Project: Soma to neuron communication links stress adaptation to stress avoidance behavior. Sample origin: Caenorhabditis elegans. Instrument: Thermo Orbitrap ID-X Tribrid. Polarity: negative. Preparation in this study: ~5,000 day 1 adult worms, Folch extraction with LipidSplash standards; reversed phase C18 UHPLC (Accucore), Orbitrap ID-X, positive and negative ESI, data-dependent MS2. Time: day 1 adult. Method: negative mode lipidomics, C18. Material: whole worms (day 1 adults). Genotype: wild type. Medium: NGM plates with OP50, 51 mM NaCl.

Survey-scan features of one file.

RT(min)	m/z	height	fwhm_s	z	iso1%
18.64	980.7670	1.7e5	18	1	66
18.64	919.7234	1.4e5	15	-	-
18.64	720.6503	1.2e5	6	-	-
18.64	764.6382	1.1e5	9	-	-
18.67	782.5964	2.3e5	6	-	-
18.67	622.6113	1.6e5	6	-	-
18.67	954.7509	1.5e5	12	-	-
18.67	992.7319	6.7e4	6	-	-
18.67	750.6613	5.1e4	14	-	-
18.69	715.6201	3.8e5	6	-	-
18.69	901.7369	2.4e5	8	1	48
18.69	832.4792	1.7e5	6	-	-
18.69	794.6491	1.1e5	11	1	49
18.69	782.6872	6.0e4	14	-	-
18.72	1012.7730	1.6e5	8	1	56
18.72	519.2811	1.5e5	8	-	-
18.72	491.2494	9.0e4	96	-	-
18.72	274.1376	6.0e4	119	-	-
18.72	519.2444	5.4e4	38	-	-
18.72	387.0257	5.4e4	14	-	-
18.74	778.6167	5.1e5	6	1	57
18.74	756.6510	4.9e5	6	-	-
18.74	680.6194	4.1e5	8	1	38
18.74	776.6376	3.6e5	8	1	58
18.74	748.6061	2.7e5	8	1	46
18.74	814.5840	2.5e5	6	1	51
18.74	948.8952	2.1e5	6	-	-
18.74	327.1448	1.6e5	46	-	-
18.74	811.6857	1.6e5	6	-	-
18.74	920.8635	1.6e5	6	-	-
18.74	740.6403	1.5e5	8	-	-
18.74	810.6816	1.5e5	11	-	-
18.74	768.6708	1.1e5	9	-	-
18.74	1493.9487	9.9e4	14	1	94
18.74	457.2440	8.7e4	44	-	-
18.74	957.7380	8.7e4	18	-	-
18.74	981.7378	7.0e4	14	-	-
18.74	465.2338	6.5e4	96	-	-
18.74	487.2544	5.8e4	113	-	-
18.74	535.3121	5.7e4	43	-	-
18.74	316.1481	5.1e4	46	-	-
18.77	889.7361	8.6e4	9	1	81
18.77	449.2388	8.0e4	85	-	-
18.77	989.7688	6.6e4	15	-	-
18.77	939.7289	5.6e4	15	1	80
18.80	838.6745	5.8e5	6	1	52
18.80	814.6320	5.1e5	8	1	49
18.80	797.6496	2.2e5	6	-	-
18.80	890.6629	8.7e4	6	-	-
18.80	299.0059	5.7e4	139	-	-
18.82	1028.7674	5.5e5	8	1	68
18.82	721.5980	2.6e5	11	1	46
18.82	759.4780	2.1e5	11	2	84
18.82	852.6475	1.0e5	11	-	-
18.82	692.6193	8.5e4	8	-	-
18.85	695.5829	4.7e5	9	1	43
18.85	1002.7518	2.7e5	6	1	66
18.85	947.7585	2.4e5	6	-	-
18.85	840.6477	1.4e5	6	1	47
18.85	1006.7836	9.8e4	11	1	67
18.85	385.2228	6.3e4	129	-	-
18.85	907.7237	5.7e4	14	1	88
18.87	648.5930	2.6e5	8	-	-
18.87	968.7664	1.7e5	6	-	-
18.87	708.6141	7.6e4	6	-	-
18.87	759.6139	7.2e4	9	-	-
18.87	315.1084	5.8e4	92	-	-
18.90	945.7389	2.2e5	14	1	56
18.90	1014.7887	8.8e4	9	1	102
18.92	1031.7831	7.5e4	18	-	-
18.92	921.7372	6.1e4	46	-	-
18.92	724.6274	5.8e4	6	-	-
18.95	325.2383	6.6e4	129	-	-
18.97	714.6169	4.4e5	6	1	50
18.97	723.5714	1.4e5	6	-	-
18.97	722.6665	9.6e4	5	-	-
18.97	969.7375	7.1e4	6	-	-
18.97	971.7538	6.4e4	20	-	-
19.00	711.6245	3.2e5	5	-	-
19.00	838.6221	3.2e5	6	1	56
19.00	800.6763	2.8e5	6	-	-
19.00	691.5878	2.6e5	5	-	-
19.00	313.0783	2.3e5	8	-	-
19.00	291.1448	8.3e4	138	-	-
19.00	399.1656	5.6e4	99	-	-
19.02	828.6478	2.9e5	9	1	56
19.02	933.7389	1.2e5	27	-	-
19.02	929.7440	8.9e4	18	1	66
19.02	261.1342	6.7e4	43	-	-
19.02	953.7435	5.5e4	23	-	-
19.02	397.1863	5.3e4	117	-	-
19.05	709.5987	2.5e5	8	1	50
19.05	630.5827	1.7e5	9	1	59
19.05	298.2467	8.7e4	123	-	-
19.05	283.2277	7.9e4	90	-	-
19.05	261.0978	7.6e4	130	-	-
19.05	373.2228	6.1e4	132	-	-
19.08	636.6271	3.5e5	6	-	-
19.08	672.6063	3.0e5	6	-	-
19.08	758.6659	2.7e5	6	-	-
19.08	796.6117	2.2e5	5	-	-
19.08	682.6349	1.2e5	6	-	-
19.08	1495.9639	1.2e5	14	1	94
19.08	966.7501	9.5e4	14	-	-
19.08	1005.7700	8.3e4	14	-	-
19.08	979.7563	5.9e4	12	-	-
19.10	655.5880	5.3e5	6	1	50
19.10	811.7027	4.3e5	6	1	48
19.10	959.7541	3.4e5	17	1	53
19.10	922.3999	3.2e5	6	-	-
19.10	884.4540	2.6e5	6	-	-
19.10	994.7826	1.8e5	11	1	60
19.10	666.6402	1.6e5	5	-	-
19.10	967.7572	9.8e4	24	-	-
19.10	934.7420	9.0e4	24	1	68
19.10	1020.7986	8.1e4	8	-	-
19.10	766.4860	6.9e4	11	2	82
19.13	962.9101	1.8e5	11	1	46
19.13	809.6863	1.3e5	5	-	-
19.13	303.1083	7.0e4	134	-	-
19.13	747.4775	6.6e4	9	2	95
19.13	922.7420	6.5e4	26	-	-
19.13	341.2693	6.1e4	114	-	-
19.13	369.1915	5.6e4	87	-	-
19.15	792.6322	3.8e5	6	-	-
19.15	754.6554	1.4e5	6	-	-
19.15	905.7433	1.2e5	9	1	59
19.15	934.8795	1.2e5	11	-	-
19.15	547.2758	5.3e4	87	-	-
19.18	711.6251	5.3e5	8	1	63
19.18	852.6900	2.7e5	8	1	58
19.18	648.6267	2.2e5	11	-	-
19.18	808.6118	1.9e5	6	-	-
19.18	684.6061	1.5e5	9	-	-
19.18	463.2181	8.9e4	78	-	-
19.18	387.2384	6.0e4	76	-	-
19.18	390.1846	5.7e4	82	-	-
19.20	854.6629	4.9e5	8	1	60
19.20	760.4857	3.3e5	11	2	101
19.20	746.6428	2.8e5	6	1	54
19.20	964.7727	1.4e5	6	-	-
19.20	277.1292	6.6e4	148	-	-
19.20	972.7566	6.3e4	14	-	-
19.20	471.2596	5.5e4	110	-	-
19.23	990.7878	1.5e5	11	1	63
19.23	443.1918	6.4e4	93	-	-
19.23	318.1637	5.9e4	170	-	-
19.25	735.6137	1.8e5	8	1	55
19.25	709.5983	1.6e5	8	-	-
19.25	992.7666	1.1e5	12	1	85
19.28	313.0783	2.0e5	6	-	-
19.28	954.7509	1.8e5	8	1	85
19.28	1043.7859	6.1e4	12	-	-
19.30	773.4934	4.5e5	11	2	110
19.30	679.5874	2.8e5	8	1	51
19.30	947.7542	2.5e5	23	1	69
19.30	1008.7955	1.8e5	12	1	69
19.30	941.7437	7.7e4	20	-	-
19.33	982.7805	2.0e5	11	1	68
19.33	355.1759	7.2e4	116	-	-
19.35	966.7881	1.5e5	6	-	-
19.35	259.0821	1.0e5	129	-	-
19.35	783.6343	9.0e4	8	-	-
19.35	952.7726	7.0e4	17	-	-
19.35	697.5986	6.8e4	6	-	-
19.35	903.7286	6.0e4	11	-	-
19.35	944.7620	5.5e4	29	-	-
19.35	549.2915	5.5e4	102	-	-
19.38	1006.7824	4.7e5	8	1	67
19.38	728.6322	3.7e5	6	-	-
19.38	834.6794	3.1e5	6	-	-
19.38	814.6921	3.1e5	6	-	-
19.38	852.6377	2.6e5	6	-	-
19.38	961.7700	1.9e5	30	1	71
19.38	992.8024	1.1e5	11	1	62
19.38	305.1604	1.0e5	142	-	-
19.38	880.6784	9.3e4	6	-	-
19.38	343.2122	8.5e4	131	-	-
19.38	459.2230	8.3e4	139	-	-
19.38	985.7695	7.9e4	26	1	60
19.38	267.1237	7.5e4	136	-	-
19.38	443.2283	7.4e4	96	-	-
19.38	325.2019	6.4e4	99	-	-
19.38	531.2808	6.4e4	102	-	-
19.38	349.1500	6.4e4	98	-	-
19.38	1016.8026	6.0e4	9	1	75
19.38	473.2745	5.7e4	82	-	-
19.38	289.1655	5.7e4	133	-	-
19.38	443.2648	5.6e4	76	-	-
19.40	931.7597	3.0e5	11	1	62
19.40	980.7666	2.4e5	14	1	99
19.40	969.7728	1.6e5	18	1	63
19.43	868.6787	1.6e5	6	1	45
19.43	329.2331	6.9e4	129	-	-
19.43	301.2019	6.9e4	142	-	-
19.43	257.1756	6.7e4	142	-	-
19.43	299.2226	5.5e4	87	-	-
19.46	794.6182	3.4e5	6	1	45
19.46	285.2070	1.2e5	137	-	-
19.46	327.2539	9.8e4	89	-	-
